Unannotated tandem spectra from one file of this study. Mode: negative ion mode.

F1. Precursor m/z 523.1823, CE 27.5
major (> 40 %) | 135.0441
moderate (10–40 %) | 155.1069,179.0342,199.0969,479.1923
minor (≤ 10 %) | 59.0125,87.0439,134.0364,136.0474,241.1077,283.1186,343.1396

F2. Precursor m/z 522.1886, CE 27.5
major (> 40 %) | 478.1982
moderate (10–40 %) | 59.0125,122.0601,136.0758,152.0708,162.0915,180.0659,450.2036,479.2009
minor (≤ 10 %) | 71.0125,80.0492,96.9589,106.0651,108.0444,119.0489,132.0446,134.0601,135.0445,160.0758,179.0345,191.0556,211.0866,225.1115,226.1157,239.1185,253.0976,266.1067,267.1130,269.1290,281.1299,285.1239,297.1245,313.1186

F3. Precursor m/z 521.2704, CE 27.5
major (> 40 %) | 279.2328
moderate (10–40 %) | 78.9578,152.9948
minor (≤ 10 %) | 96.9685,280.2361,459.2529,521.2697

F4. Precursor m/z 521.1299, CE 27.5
major (> 40 %) | 108.0205,152.0106,521.1284
moderate (10–40 %) | 59.0125,71.0125,109.0285,134.0364,149.0236,153.0186,180.0661,223.0607,461.1895
minor (≤ 10 %) | 85.0281,89.0231,93.0333,96.9589,101.0231,108.0441,113.0233,134.0598,135.0446,136.0759,137.0235,152.0707,162.0915,163.0390,164.0471,173.0453,177.0188,181.0688,191.0554,208.0369,271.0244,299.0193,316.0217,460.1876

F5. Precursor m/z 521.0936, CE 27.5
major (> 40 %) | 59.0125,316.0219,521.0936
moderate (10–40 %) | 71.0125,73.0282,74.0234,85.0281,101.0231,113.0234,135.0444,139.1118,151.0028,178.9980,183.1019,191.0555,227.0348,243.0293,271.0247,272.0319,287.0203,299.0193,317.0290,447.1871
minor (≤ 10 %) | 93.0332,109.0285,109.9999,136.0154,139.0029,152.0104,165.9898,181.1220,199.0399,242.0218,270.0173,288.0254,300.0233

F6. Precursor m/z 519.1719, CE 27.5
major (> 40 %) | 59.0125,191.0553,519.1707
moderate (10–40 %) | 71.0125,85.0282,93.0332,155.1068,173.0447,197.0965,301.1078
minor (≤ 10 %) | 57.0332,73.0282,75.0074,83.0125,87.0073,89.0231,99.0076,101.0233,113.0232,113.9947,115.0023,157.0132,174.0161,175.0241,191.1069,195.1379,199.0964,209.1172,213.1282,239.1285,241.0864,257.1182,283.0977,345.0982,371.1700,459.1499

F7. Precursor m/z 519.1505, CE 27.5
major (> 40 %) | 191.0554
moderate (10–40 %) | 93.0333,519.1508
minor (≤ 10 %) | 59.0125,71.0125,85.0282,87.0075,173.0446,192.0587,223.0761,475.1614

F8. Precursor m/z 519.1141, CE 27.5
major (> 40 %) | 85.0282
moderate (10–40 %) | 57.0333,59.0123,129.0183,147.0287,191.0190
minor (≤ 10 %) | 69.9909,71.0124,86.0316,96.9588,111.0076,119.0491,209.0290,327.0882

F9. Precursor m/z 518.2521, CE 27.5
major (> 40 %) | 78.9577,152.9949
moderate (10–40 %) | 431.2200
minor (≤ 10 %) | 96.9684,171.0054

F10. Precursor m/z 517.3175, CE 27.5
major (> 40 %) | 443.3164
moderate (10–40 %) | 135.0417,444.3199,517.3165
minor (≤ 10 %) | 59.0110,59.0143,179.0342,191.0554

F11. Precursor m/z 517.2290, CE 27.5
major (> 40 %) | 59.0125,269.1758
moderate (10–40 %) | 71.0126,73.0283,85.0283,87.0440,89.0232,101.0233,113.0233,173.0448,191.0554
minor (≤ 10 %) | 57.0331,72.9917,87.0075,93.0333,96.9589,99.0076,111.0078,115.0752,118.9797,119.0339,123.0442,135.0442,161.0447,179.0340,270.1785,293.1758,373.2563,397.2240

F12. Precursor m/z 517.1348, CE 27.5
major (> 40 %) | 207.0503,517.1345
moderate (10–40 %) | 85.0282,101.0232,109.0283,119.0491,127.0390,129.0182,189.0397,473.1445
minor (≤ 10 %) | 59.0125,71.0125,72.9918,73.0282,81.0333,87.0075,99.0075,99.0441,163.0392,191.0550,208.0540

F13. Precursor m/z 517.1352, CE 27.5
major (> 40 %) | 207.0504
moderate (10–40 %) | 59.0125,85.0283,96.9588,109.0283,191.0554,327.0873,517.1327
minor (≤ 10 %) | 71.0126,72.9918,73.0281,87.0075,93.0334,101.0232,119.0491,127.0389,129.0184,135.0442,143.0490,173.0444,179.0343,189.0399,208.0534,265.0879,305.1061

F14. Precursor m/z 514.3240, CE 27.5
major (> 40 %) | 61.9870
minor (≤ 10 %) | 59.0125,191.0551

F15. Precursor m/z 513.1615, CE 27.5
major (> 40 %) | 59.0125,125.0235,168.0056,513.1599
moderate (10–40 %) | 71.0126,85.0282,93.0333,96.9589,124.0157,149.9951,155.1068,169.0133,173.0446,191.0555
minor (≤ 10 %) | 57.0331,69.0331,73.0282,83.0125,87.0437,89.0234,95.0126,97.0282,101.0232,109.0283,113.0233,121.0284,123.0078,135.0440,135.0804,137.0234,165.0180,199.0968,201.1118,207.0500,237.0765,425.1260

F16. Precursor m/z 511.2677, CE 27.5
major (> 40 %) | 343.2487,511.2670
moderate (10–40 %) | 78.9578,171.1019,193.1228,209.1177,225.1491
minor (≤ 10 %) | 59.0125,71.0124,83.0491,93.0332,99.0804,110.9842,125.0963,173.0442,178.0263,185.0214,191.0555,211.1334,227.1293,243.1596,247.1340,344.2522

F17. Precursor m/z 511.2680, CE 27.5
major (> 40 %) | 209.1177,343.2488,511.2678
moderate (10–40 %) | 59.0125,78.9577,99.0804,171.1018,191.0555,193.1229,225.1490,344.2528
minor (≤ 10 %) | 71.0124,83.0488,93.0333,96.9588,97.0646,110.9839,125.0966,133.0282,163.1123,167.0101,173.0447,178.0258,185.0214,210.1213,211.1329,227.1283,243.1601,247.1337,265.1447

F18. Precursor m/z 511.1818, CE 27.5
major (> 40 %) | 152.0105,167.0341
moderate (10–40 %) | 108.0205,123.0440,155.1068,199.0969,283.1186
minor (≤ 10 %) | 59.0125,71.0126,87.0439,101.0232,125.0235,137.0962,168.0056,168.0372,241.1076,343.1402

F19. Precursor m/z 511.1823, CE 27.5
major (> 40 %) | 123.0441,155.1068,511.1818
moderate (10–40 %) | 59.0125,71.0126,87.0439,96.9588,137.0961,149.0235,167.0342,199.0968
minor (≤ 10 %) | 61.9870,72.9918,73.0282,85.0283,87.0075,93.0332,95.0490,101.0232,109.0285,113.0232,135.0444,135.0804,139.0389,173.0443,179.0340,179.1069,180.0658,181.0865,191.0555,207.0504,213.1127,241.1078,283.1184,343.1395,431.1885

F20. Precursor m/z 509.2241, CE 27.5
major (> 40 %) | 509.2248
moderate (10–40 %) | 59.0125,71.0125,139.1118,183.1019,197.1175,466.1975
minor (≤ 10 %) | 57.0331,73.0283,80.9639,85.0284,87.0076,89.0232,96.9589,101.0234,113.0236,119.0338,121.0493,122.0600,132.0444,152.0709,155.1069,169.1224,180.0657,181.1228,184.1055,191.0556,225.1127,243.1242,265.0932,285.1237,312.1250,449.2035,449.2768,477.1978,491.2126

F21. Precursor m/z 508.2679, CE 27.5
major (> 40 %) | 311.2228,508.2678
moderate (10–40 %) | 61.9870,78.9578,197.1173,211.1334,293.2121,312.2264
minor (≤ 10 %) | 59.0124,129.0908,140.0109,152.9950,169.1227,171.0054,181.1225,199.1328,209.1175,214.0478,225.1142

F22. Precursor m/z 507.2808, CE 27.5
major (> 40 %) | 59.0125,507.2805
moderate (10–40 %) | 71.0125
minor (≤ 10 %) | 73.0281,83.0126,85.0282,101.0232,113.0233,447.2601,465.2717,489.2702

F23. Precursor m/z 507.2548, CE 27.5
major (> 40 %) | 279.2327
moderate (10–40 %) | 78.9577,152.9949,507.2586
minor (≤ 10 %) | 227.0143,280.2362

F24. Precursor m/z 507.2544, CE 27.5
major (> 40 %) | 279.2327
moderate (10–40 %) | 280.2361
minor (≤ 10 %) | 78.9577,152.9948,507.2552

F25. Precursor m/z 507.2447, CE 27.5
major (> 40 %) | 59.0125,507.2444
moderate (10–40 %) | 71.0125,227.1284,489.2352
minor (≤ 10 %) | 73.0282,85.0282,101.0232,113.0234,161.0447,207.1385,209.1178,225.1490,237.0975

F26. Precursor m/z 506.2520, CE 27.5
major (> 40 %) | 209.1176,291.1967,309.2071,506.2528
moderate (10–40 %) | 59.0125,78.9578,83.0126,125.0962,140.0106,165.1275,214.0477,247.2072,292.1996,310.2110
minor (≤ 10 %) | 81.0334,83.0489,93.0334,96.9588,97.0647,123.0806,139.1118,151.1120,152.9952,163.1114,167.1069,181.1225,191.0557,191.1071,193.1592,196.0374,210.1204,265.2185,272.0284,273.1864,301.0307,365.1642

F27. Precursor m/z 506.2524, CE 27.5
major (> 40 %) | 197.1176,309.2070,506.2524
moderate (10–40 %) | 59.0125,71.0126,78.9578,111.0804,169.1229,173.0450,191.0556,214.0482,291.1965,310.2106
minor (≤ 10 %) | 73.0282,85.0282,93.0334,97.0648,101.0234,113.0233,135.0439,140.0111,152.9951,196.0374,198.1214,209.1172,210.1215,211.1338,263.2011,271.0247,272.0283,300.0277,301.0309

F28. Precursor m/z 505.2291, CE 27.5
major (> 40 %) | 209.1177
moderate (10–40 %) | 59.0125,253.0922,271.0248,300.0275
minor (≤ 10 %) | 71.0125,101.0233,173.0449,191.0554,210.1207,255.0297,301.0345

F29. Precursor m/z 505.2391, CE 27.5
major (> 40 %) | 277.2170
moderate (10–40 %) | 278.2206
minor (≤ 10 %) | 78.9578,152.9948,505.2388

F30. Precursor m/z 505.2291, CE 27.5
major (> 40 %) | 209.1177
moderate (10–40 %) | 59.0125,253.0924,300.0272
minor (≤ 10 %) | 71.0126,101.0232,191.0556,210.1210,271.0246

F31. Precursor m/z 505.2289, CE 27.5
major (> 40 %) | 59.0125
moderate (10–40 %) | 71.0125,73.0282,101.0232,403.1973,445.2076
minor (≤ 10 %) | 83.0126,85.0282,87.0075,89.0231,96.9587,99.0074,113.0233,119.0337,161.0449,191.0553,205.1230,223.1333,385.1875,461.2029

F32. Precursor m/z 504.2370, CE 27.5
major (> 40 %) | 209.1176,289.1810,300.0271,307.1913,504.2366
moderate (10–40 %) | 59.0126,78.9577,93.0332,97.0646,125.0959,133.0285,140.0107,163.1117,173.0448,185.1171,191.0556,191.1432,207.1019,211.1334,214.0479,245.1907,271.0243,301.0336
minor (≤ 10 %) | 57.0331,81.0332,83.0124,165.1275,177.0185,181.1223,210.1215,225.1124,243.0290,255.0302,290.1848,299.0184,308.1946

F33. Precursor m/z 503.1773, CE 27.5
major (> 40 %) | 59.0125,459.1865
moderate (10–40 %) | 71.0124,73.0283,85.0281,101.0234,113.0232,193.1229,221.1178,417.1750,460.1892
minor (≤ 10 %) | 57.0331,81.0336,83.0126,85.0238,89.0233,93.0333,96.9587,119.0330,119.0492,135.0439,141.0546,151.0751,179.0341,191.0556,237.1129,355.1774,448.0697

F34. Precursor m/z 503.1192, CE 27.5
major (> 40 %) | 135.0442,179.0341
moderate (10–40 %) | 59.0125
minor (≤ 10 %) | 71.0125,85.0283,93.0334,101.0233,134.0363,136.0474,173.0447,180.0377,191.0553,193.0499

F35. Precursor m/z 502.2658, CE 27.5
major (> 40 %) | 135.0441,502.2653
moderate (10–40 %) | 59.0125,71.0125,83.0489,85.0282,89.0231,101.0231,139.0754,179.0341,181.1225
minor (≤ 10 %) | 55.0175,72.9917,73.0282,81.0334,83.0125,87.0074,93.0334,95.0127,96.9587,113.0233,115.0753,119.0337,133.0282,134.0359,137.0961,156.1022,158.1177,161.0446,173.0449,191.0553,224.1288,241.0136,270.0170,404.1922,484.2546

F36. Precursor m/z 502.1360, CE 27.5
major (> 40 %) | 59.0125,135.0442,191.0555
moderate (10–40 %) | 71.0123,85.0282,93.0333,96.9590,109.0283,124.0393,130.0863,133.0285,159.0442,161.0235,173.0446,177.0186,179.0343,203.0341,241.0128,256.0966,270.0167,282.0775,310.0724,353.0881,474.1396
minor (≤ 10 %) | 73.0282,89.0233,101.0235,137.0231,150.0551,192.0589,245.0087,284.0929,298.1086,299.0197,300.0876,328.0841

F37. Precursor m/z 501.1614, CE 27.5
major (> 40 %) | 59.0125
moderate (10–40 %) | 71.0125,73.0282,83.0126,85.0283,89.0232,96.9588,101.0232,113.0233,191.0552,191.1068
minor (≤ 10 %) | 72.9919,87.0075,93.0331,95.0127,119.0338,119.0490,134.0364,139.0751,143.0343,161.0444,163.0394,173.0444,175.1120,415.1590,441.1764,457.1701

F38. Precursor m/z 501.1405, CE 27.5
major (> 40 %) | 191.0554
moderate (10–40 %) | 93.0334,119.0492,163.0392,173.0447,237.0917,327.0872,501.1404
minor (≤ 10 %) | 59.0125,67.0176,71.0125,85.0282,87.0075,111.0439,192.0590,239.1069,283.0974,328.0904,337.0928,457.1609

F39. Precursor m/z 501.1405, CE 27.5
major (> 40 %) | 191.0554
moderate (10–40 %) | 59.0125,85.0282,93.0334,119.0491,163.0392,173.0447,327.0873,457.1707,501.1401
minor (≤ 10 %) | 67.0176,70.0816,71.0126,73.0282,87.0075,96.9589,101.0232,111.0442,122.0364,143.0493,191.1053,192.0587,219.1015,265.0872

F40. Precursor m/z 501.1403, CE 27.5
major (> 40 %) | 191.0553
moderate (10–40 %) | 85.0282,93.0333,327.0872
minor (≤ 10 %) | 96.9589,143.0494,173.0445,192.0587,265.0869,501.1402

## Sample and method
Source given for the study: Vachellia farnesiana
Acquired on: Q Exactive
Dataset: Reference metabolome of Vachellia farnesiana, several tissues, redundant spectra removed
